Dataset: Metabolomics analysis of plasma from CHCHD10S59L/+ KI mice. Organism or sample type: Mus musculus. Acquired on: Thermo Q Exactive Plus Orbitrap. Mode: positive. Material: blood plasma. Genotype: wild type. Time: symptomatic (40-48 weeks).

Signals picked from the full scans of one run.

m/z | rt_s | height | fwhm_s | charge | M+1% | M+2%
654.511 | 71 | 5.4e5 | 2 | - | - | -
546.344 | 71 | 5.2e5 | 2 | - | - | -
155.086 | 71 | 4.4e5 | 6 | - | - | -
201.128 | 71 | 4.4e5 | 6 | - | - | -
157.123 | 71 | 4.3e5 | 5 | - | - | -
173.097 | 71 | 4.1e5 | 5 | - | - | -
377.233 | 71 | 3.5e5 | 3 | - | - | -
183.117 | 71 | 3.4e5 | 6 | - | - | -
368.390 | 71 | 2.1e6 | 3 | - | - | -
275.201 | 71 | 2.1e6 | 8 | - | - | -
301.217 | 71 | 2.1e6 | 5 | - | - | -
190.116 | 71 | 2.0e6 | 5 | - | - | -
238.144 | 71 | 1.8e6 | 4 | - | - | -
116.053 | 71 | 1.7e6 | 2 | - | - | -
325.238 | 71 | 1.6e6 | 3 | - | - | -
675.679 | 71 | 1.6e6 | 2 | 1 | 40 | -
399.327 | 71 | 1.5e6 | 6 | 1 | 32 | -
516.334 | 71 | 1.5e6 | 3 | 1 | 50 | -
307.227 | 71 | 1.3e6 | 4 | - | - | -
280.236 | 71 | 1.3e6 | 3 | - | - | -
251.201 | 71 | 1.2e6 | 4 | - | - | -
221.118 | 71 | 1.1e6 | 6 | - | - | -
211.133 | 71 | 9.1e5 | 10 | - | - | -
235.170 | 71 | 8.9e5 | 3 | - | - | -
234.149 | 71 | 8.4e5 | 2 | - | - | -
247.134 | 71 | 8.1e5 | 3 | - | - | -
303.196 | 71 | 8.0e5 | 3 | - | - | -
652.496 | 71 | 7.9e5 | 3 | - | - | -
263.201 | 71 | 7.3e5 | 4 | - | - | -
286.166 | 71 | 6.6e5 | 3 | - | - | -
435.396 | 71 | 6.3e5 | 4 | - | - | -
257.191 | 71 | 5.9e5 | 2 | - | - | -
241.196 | 71 | 5.7e5 | 8 | - | - | -
167.071 | 71 | 5.6e5 | 7 | - | - | -
450.432 | 71 | 4.8e5 | 2 | - | - | -
97.029 | 71 | 4.8e5 | 3 | - | - | -
145.065 | 71 | 4.4e5 | 5 | - | - | -
294.207 | 71 | 3.9e5 | 1 | - | - | -
73.029 | 71 | 3.8e5 | 3 | - | - | -
354.374 | 71 | 1.8e6 | 2 | 1 | 31 | -
129.070 | 71 | 1.1e6 | 11 | - | - | -
624.501 | 71 | 1.1e6 | 3 | - | - | -
143.086 | 71 | 9.0e5 | 6 | - | - | -
341.212 | 71 | 8.1e5 | 3 | - | - | -
277.181 | 71 | 7.6e5 | 2 | - | - | -
305.248 | 71 | 6.0e5 | 3 | - | - | -
177.091 | 71 | 5.7e5 | 7 | - | - | -
217.159 | 71 | 5.6e5 | 7 | - | - | -
233.154 | 71 | 5.1e5 | 6 | - | - | -
281.191 | 71 | 4.2e5 | 3 | - | - | -
299.259 | 71 | 3.4e5 | 2 | - | - | -
256.228 | 72 | 2.0e6 | 2 | - | - | -
254.212 | 72 | 1.9e6 | 3 | - | - | -
224.165 | 72 | 1.4e6 | 3 | - | - | -
245.175 | 72 | 1.3e6 | 4 | - | - | -
523.247 | 72 | 1.3e6 | 3 | - | - | -
422.401 | 72 | 1.1e6 | 3 | - | - | -
206.154 | 72 | 1.1e6 | 3 | - | - | -
413.245 | 72 | 9.3e5 | 2 | - | - | -
415.358 | 72 | 7.9e5 | 2 | - | - | -
161.096 | 72 | 7.5e5 | 6 | - | - | -
289.217 | 72 | 6.9e5 | 2 | - | - | -
354.265 | 72 | 6.1e5 | 2 | - | - | -
265.217 | 72 | 6.0e5 | 2 | - | - | -
450.359 | 72 | 5.3e5 | 1 | - | - | -
219.139 | 72 | 4.4e5 | 7 | - | - | -
350.233 | 72 | 4.1e5 | 2 | - | - | -
421.319 | 72 | 2.1e6 | 4 | - | - | -
291.196 | 72 | 1.9e6 | 5 | - | - | -
507.273 | 72 | 1.8e6 | 2 | 1 | 52 | -
299.201 | 72 | 1.4e6 | 4 | - | - | -
69.070 | 72 | 1.3e6 | 3 | - | - | -
400.234 | 72 | 1.1e6 | 6 | - | - | -
392.244 | 72 | 1.0e6 | 5 | - | - | -
189.128 | 72 | 9.7e5 | 5 | - | - | -
359.223 | 72 | 9.6e5 | 3 | - | - | -
139.076 | 72 | 7.2e5 | 4 | - | - | -
382.369 | 72 | 6.4e5 | 2 | - | - | -
237.185 | 72 | 4.9e5 | 2 | - | - | -
309.207 | 72 | 2.1e6 | 5 | - | - | -
298.311 | 72 | 2.0e6 | 2 | - | - | -
242.176 | 72 | 1.5e6 | 4 | - | - | -
199.189 | 72 | 1.3e6 | 3 | - | - | -
548.541 | 72 | 1.2e6 | 2 | - | - | -
307.191 | 72 | 1.1e6 | 11 | - | - | -
249.170 | 72 | 1.1e6 | 4 | - | - | -
369.183 | 72 | 1.1e6 | 3 | - | - | -
249.185 | 72 | 5.1e5 | 2 | - | - | -
455.394 | 72 | 4.0e5 | 2 | - | - | -
408.385 | 73 | 1.5e6 | 3 | - | - | -
164.152 | 73 | 1.2e6 | 2 | - | - | -
227.165 | 73 | 1.2e6 | 3 | - | - | -
71.085 | 73 | 1.1e6 | 4 | - | - | -
272.223 | 73 | 1.1e6 | 3 | - | - | -
366.228 | 73 | 1.1e6 | 4 | - | - | -
269.212 | 73 | 8.8e5 | 3 | - | - | -
313.238 | 73 | 7.9e5 | 3 | - | - | -
180.175 | 73 | 7.8e5 | 2 | - | - | -
399.148 | 73 | 7.3e5 | 2 | - | - | -
149.060 | 73 | 6.8e5 | 3 | - | - | -
384.348 | 73 | 5.1e5 | 2 | - | - | -
250.144 | 73 | 4.9e5 | 1 | - | - | -
267.196 | 73 | 4.6e5 | 3 | - | - | -
424.380 | 73 | 2.0e6 | 4 | 1 | 37 | -
331.191 | 73 | 1.7e6 | 12 | - | - | -
426.359 | 73 | 1.2e6 | 2 | - | - | -
616.496 | 73 | 7.1e5 | 2 | - | - | -
337.238 | 73 | 5.9e5 | 6 | - | - | -
311.315 | 73 | 2.1e6 | 3 | - | - | -
519.316 | 73 | 1.4e6 | 4 | - | - | -
516.297 | 73 | 1.2e6 | 3 | - | - | -
406.369 | 73 | 1.1e6 | 4 | - | - | -
176.152 | 73 | 7.2e5 | 3 | - | - | -
100.113 | 73 | 7.1e5 | 4 | - | - | -
408.239 | 73 | 1.8e6 | 7 | - | - | -
59.037 | 73 | 1.6e6 | 3 | - | - | -
143.107 | 73 | 1.6e6 | 4 | - | - | -
165.164 | 73 | 1.5e6 | 7 | - | - | -
454.391 | 73 | 1.4e6 | 5 | - | - | -
85.065 | 73 | 1.4e6 | 5 | - | - | -
380.353 | 73 | 1.2e6 | 3 | - | - | -
667.600 | 73 | 1.2e6 | 2 | - | - | -
468.390 | 73 | 1.2e6 | 3 | - | - | -
121.065 | 73 | 1.2e6 | 13 | - | - | -
71.050 | 73 | 1.2e6 | 5 | - | - | -
111.045 | 73 | 1.1e6 | 5 | - | - | -
96.090 | 73 | 8.4e5 | 5 | - | - | -
99.081 | 73 | 8.2e5 | 11 | - | - | -
225.149 | 73 | 8.1e5 | 2 | - | - | -
213.149 | 73 | 7.4e5 | 6 | - | - | -
255.160 | 73 | 7.3e5 | 2 | - | - | -
517.281 | 73 | 7.0e5 | 3 | - | - | -
496.422 | 73 | 5.5e5 | 2 | - | - | -
72.045 | 74 | 1.4e6 | 2 | - | - | -
356.317 | 74 | 1.3e6 | 2 | - | - | -
207.138 | 74 | 1.3e6 | 5 | - | - | -
192.139 | 74 | 1.2e6 | 3 | - | - | -
715.585 | 74 | 1.2e6 | 2 | - | - | -
95.050 | 74 | 1.0e6 | 6 | - | - | -
593.599 | 74 | 9.7e5 | 2 | - | - | -
237.149 | 74 | 9.7e5 | 2 | - | - | -
110.097 | 74 | 9.7e5 | 2 | - | - | -
281.907 | 74 | 7.3e5 | 2 | - | - | -
202.144 | 74 | 7.1e5 | 3 | - | - | -
335.295 | 74 | 2.1e6 | 3 | - | - | -
370.333 | 74 | 2.0e6 | 5 | - | - | -
71.086 | 74 | 1.7e6 | 5 | - | - | -
367.213 | 74 | 1.7e6 | 2 | - | - | -
177.164 | 74 | 1.5e6 | 4 | - | - | -
319.300 | 74 | 1.4e6 | 4 | - | - | -
357.207 | 74 | 1.3e6 | 5 | - | - | -
417.337 | 74 | 1.3e6 | 3 | - | - | -
415.323 | 74 | 1.2e6 | 4 | - | - | -
325.202 | 74 | 1.2e6 | 5 | - | - | -
325.322 | 74 | 8.7e5 | 3 | - | - | -
331.131 | 74 | 8.7e5 | 2 | - | - | -
227.220 | 74 | 7.9e5 | 2 | - | - | -
143.086 | 74 | 7.2e5 | 4 | - | - | -
65.039 | 74 | 6.4e5 | 2 | - | - | -
148.120 | 74 | 5.7e5 | 2 | - | - | -
100.076 | 74 | 1.7e6 | 5 | - | - | -
369.265 | 74 | 1.5e6 | 4 | - | - | -
375.323 | 74 | 1.5e6 | 4 | - | - | -
348.291 | 74 | 1.4e6 | 3 | - | - | -
716.452 | 74 | 1.2e6 | 2 | - | - | -
422.219 | 74 | 1.1e6 | 2 | - | - | -
211.157 | 74 | 1.0e6 | 3 | - | - | -
334.312 | 74 | 9.4e5 | 3 | - | - | -
112.076 | 74 | 9.3e5 | 10 | - | - | -
361.141 | 74 | 8.9e5 | 3 | - | - | -
422.364 | 74 | 8.2e5 | 2 | - | - | -
391.213 | 74 | 8.2e5 | 3 | - | - | -
205.196 | 74 | 7.8e5 | 2 | - | - | -
168.102 | 74 | 7.3e5 | 3 | - | - | -
115.055 | 74 | 2.0e6 | 10 | - | - | -
80.050 | 74 | 1.5e6 | 5 | - | - | -
373.202 | 74 | 1.5e6 | 6 | - | - | -
308.296 | 74 | 1.4e6 | 3 | - | - | -
167.143 | 74 | 1.4e6 | 6 | - | - | -
452.375 | 74 | 9.3e5 | 4 | - | - | -
371.336 | 74 | 9.1e5 | 2 | - | - | -
364.286 | 74 | 7.0e5 | 2 | - | - | -
128.107 | 75 | 2.1e6 | 4 | - | - | -
511.521 | 75 | 1.9e6 | 2 | - | - | -
322.275 | 75 | 1.5e6 | 3 | - | - | -
682.446 | 75 | 1.3e6 | 2 | - | - | -
740.557 | 75 | 1.2e6 | 2 | - | - | -
375.218 | 75 | 1.2e6 | 3 | - | - | -
191.180 | 75 | 1.1e6 | 7 | - | - | -
285.291 | 75 | 1.1e6 | 2 | - | - | -
133.065 | 75 | 8.6e5 | 9 | - | - | -
382.333 | 75 | 8.1e5 | 2 | - | - | -
340.286 | 75 | 7.7e5 | 5 | - | - | -
72.045 | 75 | 1.7e6 | 2 | - | - | -
141.091 | 75 | 1.5e6 | 6 | - | - | -
414.323 | 75 | 1.5e6 | 3 | - | - | -
312.290 | 75 | 1.4e6 | 2 | - | - | -
86.061 | 75 | 1.1e6 | 6 | - | - | -
459.279 | 75 | 1.1e6 | 3 | - | - | -
120.089 | 75 | 1.1e6 | 4 | - | - | -
328.286 | 75 | 9.3e5 | 5 | - | - | -
355.192 | 75 | 7.8e5 | 7 | - | - | -
149.100 | 75 | 7.1e5 | 2 | - | - | -
183.158 | 75 | 6.8e5 | 3 | - | - | -
94.074 | 75 | 6.7e5 | 3 | - | - | -
350.328 | 75 | 1.8e6 | 4 | - | - | -
252.241 | 75 | 1.8e6 | 3 | - | - | -
72.285 | 75 | 1.1e6 | 2 | - | - | -
74.061 | 75 | 1.0e6 | 2 | - | - | -
136.121 | 75 | 1.0e6 | 3 | - | - | -
319.285 | 75 | 1.2e6 | 2 | - | - | -
151.148 | 75 | 1.1e6 | 8 | - | - | -
59.037 | 75 | 1.1e6 | 1 | - | - | -
83.050 | 75 | 9.8e5 | 3 | - | - | -
300.254 | 75 | 9.3e5 | 4 | - | - | -
184.142 | 75 | 7.5e5 | 3 | - | - | -
253.253 | 76 | 2.0e6 | 3 | - | - | -
424.234 | 76 | 1.2e6 | 9 | - | - | -
512.417 | 76 | 1.1e6 | 2 | - | - | -
334.215 | 76 | 1.1e6 | 3 | - | - | -
219.211 | 76 | 9.7e5 | 4 | - | - | -
266.095 | 76 | 9.0e5 | 3 | - | - | -
382.224 | 76 | 8.6e5 | 6 | - | - | -
336.312 | 76 | 7.8e5 | 2 | - | - | -
189.164 | 76 | 6.9e5 | 2 | - | - | -
132.066 | 76 | 5.8e5 | 2 | - | - | -
146.060 | 76 | 1.6e6 | 4 | - | - | -
224.084 | 76 | 1.3e6 | 4 | - | - | -
254.076 | 76 | 1.3e6 | 2 | - | - | -
254.103 | 76 | 1.2e6 | 3 | - | - | -
125.016 | 76 | 1.2e6 | 4 | - | - | -
225.197 | 76 | 9.7e5 | 3 | - | - | -
593.526 | 76 | 9.4e5 | 2 | - | - | -
179.180 | 76 | 8.6e5 | 5 | - | - | -
404.302 | 76 | 8.3e5 | 2 | - | - | -
363.181 | 76 | 7.0e5 | 5 | - | - | -
81.034 | 76 | 6.8e5 | 14 | - | - | -
141.128 | 76 | 1.9e6 | 5 | - | - | -
591.511 | 76 | 1.9e6 | 2 | 1 | 34 | -
607.506 | 76 | 1.2e6 | 3 | - | - | -
438.395 | 76 | 1.1e6 | 2 | - | - | -
224.202 | 76 | 1.1e6 | 4 | - | - | -
249.106 | 76 | 9.3e5 | 6 | - | - | -
609.522 | 76 | 9.0e5 | 5 | - | - | -
356.281 | 76 | 8.3e5 | 2 | - | - | -
203.107 | 76 | 7.7e5 | 5 | - | - | -
264.234 | 76 | 6.8e5 | 3 | - | - | -
111.045 | 76 | 6.8e5 | 3 | - | - | -
272.259 | 77 | 2.0e6 | 5 | - | - | -
294.128 | 77 | 1.7e6 | 3 | - | - | -
235.206 | 77 | 1.5e6 | 2 | - | - | -
348.151 | 77 | 1.1e6 | 2 | - | - | -
247.206 | 77 | 1.1e6 | 5 | - | - | -
308.259 | 77 | 1.0e6 | 3 | - | - | -
410.364 | 77 | 9.8e5 | 2 | - | - | -
378.162 | 77 | 9.8e5 | 2 | - | - | -
314.233 | 77 | 8.9e5 | 5 | - | - | -
605.490 | 77 | 8.3e5 | 4 | - | - | -
207.102 | 77 | 8.1e5 | 8 | - | - | -
179.063 | 77 | 6.3e5 | 2 | - | - | -
151.097 | 77 | 6.1e5 | 2 | - | - | -
327.302 | 77 | 5.9e5 | 3 | - | - | -
300.291 | 77 | 1.5e6 | 4 | - | - | -
209.055 | 77 | 1.3e6 | 3 | - | - | -
437.412 | 77 | 1.2e6 | 3 | - | - | -
440.229 | 77 | 9.7e5 | 9 | - | - | -
267.160 | 77 | 8.8e5 | 6 | - | - | -
225.222 | 77 | 8.8e5 | 3 | - | - | -
237.149 | 77 | 6.1e5 | 3 | - | - | -
314.261 | 77 | 5.7e5 | 2 | - | - | -
258.207 | 77 | 1.6e6 | 3 | - | - | -
378.331 | 77 | 1.4e6 | 2 | - | - | -
265.217 | 77 | 1.2e6 | 5 | - | - | -
271.228 | 77 | 1.1e6 | 2 | - | - | -
338.270 | 77 | 1.1e6 | 5 | - | - | -
249.222 | 77 | 8.7e5 | 5 | - | - | -
342.265 | 77 | 8.6e5 | 5 | - | - | -
316.225 | 77 | 7.4e5 | 3 | - | - | -
354.312 | 77 | 6.6e5 | 3 | - | - | -
236.202 | 77 | 6.6e5 | 3 | - | - | -
416.229 | 77 | 5.8e5 | 4 | - | - | -
384.335 | 77 | 4.9e5 | 3 | - | - | -
351.265 | 77 | 4.0e5 | 2 | - | - | -
517.320 | 77 | 7.7e5 | 4 | - | - | -
362.167 | 77 | 7.3e5 | 1 | - | - | -
386.255 | 77 | 4.8e5 | 5 | - | - | -
363.311 | 78 | 2.0e6 | 3 | - | - | -
354.301 | 78 | 1.6e6 | 2 | - | - | -
508.328 | 78 | 1.5e6 | 3 | - | - | -
177.128 | 78 | 1.4e6 | 12 | - | - | -
251.140 | 78 | 1.4e6 | 2 | - | - | -
224.129 | 78 | 7.6e5 | 5 | - | - | -
207.175 | 78 | 7.5e5 | 5 | - | - | -
189.164 | 78 | 7.0e5 | 2 | - | - | -
257.191 | 78 | 6.4e5 | 4 | - | - | -
319.228 | 78 | 6.2e5 | 2 | - | - | -
209.073 | 78 | 6.1e5 | 1 | - | - | -
177.092 | 78 | 6.1e5 | 1 | - | - | -
253.144 | 78 | 5.5e5 | 3 | - | - | -
207.106 | 78 | 5.3e5 | 1 | - | - | -
149.024 | 78 | 4.8e5 | 5 | - | - | -
150.136 | 78 | 4.3e5 | 4 | - | - | -
472.219 | 78 | 4.0e5 | 2 | - | - | -
332.221 | 78 | 1.9e6 | 5 | - | - | -
237.185 | 78 | 1.7e6 | 2 | - | - | -
291.217 | 78 | 1.5e6 | 3 | - | - | -
433.381 | 78 | 1.2e6 | 3 | - | - | -
483.381 | 78 | 9.9e5 | 3 | - | - | -
354.265 | 78 | 9.8e5 | 3 | - | - | -
426.359 | 78 | 8.5e5 | 5 | - | - | -
174.055 | 78 | 8.4e5 | 3 | - | - | -
403.177 | 78 | 8.4e5 | 5 | - | - | -
307.239 | 78 | 7.9e5 | 3 | - | - | -
146.981 | 78 | 7.7e5 | 2 | - | - | -
484.329 | 78 | 7.7e5 | 2 | - | - | -
172.170 | 78 | 7.6e5 | 2 | - | - | -
219.175 | 78 | 7.0e5 | 3 | - | - | -
152.071 | 78 | 6.0e5 | 3 | - | - | -
158.045 | 78 | 5.9e5 | 2 | - | - | -
332.157 | 78 | 4.9e5 | 1 | - | - | -
366.265 | 78 | 4.8e5 | 2 | - | - | -
300.218 | 78 | 4.5e5 | 3 | - | - | -
280.228 | 78 | 1.9e6 | 4 | 1 | 20 | -
284.223 | 78 | 1.6e6 | 4 | - | - | -
268.191 | 78 | 1.3e6 | 3 | - | - | -
144.983 | 78 | 1.3e6 | 3 | - | - | -
405.192 | 78 | 1.3e6 | 8 | - | - | -
480.279 | 78 | 1.2e6 | 3 | - | - | -
207.123 | 78 | 1.2e6 | 3 | - | - | -
274.181 | 78 | 1.0e6 | 2 | - | - | -
355.213 | 78 | 7.0e5 | 2 | - | - | -
456.224 | 78 | 6.9e5 | 5 | - | - | -
340.250 | 78 | 6.6e5 | 4 | - | - | -
537.427 | 78 | 5.8e5 | 1 | - | - | -
454.209 | 78 | 5.6e5 | 2 | - | - | -
283.203 | 78 | 5.5e5 | 2 | - | - | -
187.149 | 78 | 5.5e5 | 2 | - | - | -
621.485 | 78 | 4.0e5 | 2 | - | - | -
224.092 | 78 | 1.5e6 | 3 | - | - | -
285.124 | 78 | 1.4e6 | 3 | - | - | -
237.124 | 78 | 1.1e6 | 3 | - | - | -
223.170 | 78 | 1.1e6 | 4 | - | - | -
272.223 | 78 | 7.9e5 | 3 | - | - | -
324.135 | 78 | 7.6e5 | 3 | - | - | -
172.153 | 78 | 6.6e5 | 4 | - | - | -
324.254 | 78 | 5.8e5 | 4 | - | - | -
391.213 | 78 | 5.3e5 | 2 | - | - | -
265.144 | 78 | 4.0e5 | 5 | - | - | -
197.129 | 78 | 3.7e5 | 3 | - | - | -
210.186 | 79 | 1.6e6 | 8 | - | - | -
498.290 | 79 | 1.3e6 | 3 | - | - | -
315.135 | 79 | 1.2e6 | 3 | - | - | -
511.412 | 79 | 1.1e6 | 2 | - | - | -
623.501 | 79 | 9.7e5 | 2 | - | - | -
347.223 | 79 | 9.2e5 | 3 | - | - | -
322.239 | 79 | 8.0e5 | 4 | - | - | -
256.119 | 79 | 8.0e5 | 3 | - | - | -
350.233 | 79 | 7.7e5 | 6 | - | - | -
421.380 | 79 | 7.7e5 | 2 | - | - | -
690.554 | 79 | 7.6e5 | 2 | - | - | -
306.244 | 79 | 7.4e5 | 4 | - | - | -
371.187 | 79 | 7.1e5 | 10 | - | - | -
217.155 | 79 | 6.9e5 | 1 | - | - | -
158.154 | 79 | 6.8e5 | 6 | - | - | -
302.176 | 79 | 6.7e5 | 2 | - | - | -
249.149 | 79 | 6.4e5 | 5 | - | - | -
373.307 | 79 | 6.2e5 | 5 | - | - | -
343.166 | 79 | 5.9e5 | 2 | - | - | -
222.186 | 79 | 5.7e5 | 2 | - | - | -
131.090 | 79 | 5.5e5 | 6 | - | - | -
423.396 | 79 | 5.1e5 | 2 | - | - | -
205.159 | 79 | 5.0e5 | 2 | - | - | -
407.174 | 79 | 1.5e6 | 3 | - | - | -
266.249 | 79 | 7.5e5 | 5 | - | - | -
263.202 | 79 | 7.4e5 | 3 | - | - | -
252.233 | 79 | 7.3e5 | 4 | - | - | -
460.328 | 79 | 5.5e5 | 1 | - | - | -
178.100 | 79 | 5.3e5 | 1 | - | - | -
137.060 | 79 | 5.3e5 | 7 | - | - | -
157.123 | 79 | 5.1e5 | 1 | - | - | -
221.154 | 79 | 4.8e5 | 3 | - | - | -
241.195 | 79 | 4.7e5 | 3 | - | - | -
425.412 | 79 | 2.0e6 | 2 | 1 | 28 | -
203.140 | 79 | 1.8e6 | 2 | - | - | -
242.176 | 79 | 1.7e6 | 4 | - | - | -
421.354 | 79 | 1.6e6 | 2 | - | - | -
266.212 | 79 | 1.4e6 | 3 | - | - | -
344.244 | 79 | 1.3e6 | 5 | - | - | -
390.222 | 79 | 1.3e6 | 2 | - | - | -
197.154 | 79 | 1.3e6 | 3 | - | - | -
182.986 | 79 | 1.1e6 | 4 | - | - | -
280.092 | 79 | 1.1e6 | 2 | - | - | -
274.217 | 79 | 1.0e6 | 6 | - | - | -
229.144 | 79 | 9.4e5 | 6 | - | - | -
443.336 | 79 | 8.8e5 | 2 | - | - | -
540.236 | 79 | 8.4e5 | 3 | - | - | -
290.176 | 79 | 7.3e5 | 2 | - | - | -
142.159 | 79 | 7.2e5 | 3 | - | - | -
248.165 | 79 | 6.7e5 | 3 | - | - | -
252.160 | 79 | 6.6e5 | 6 | - | - | -
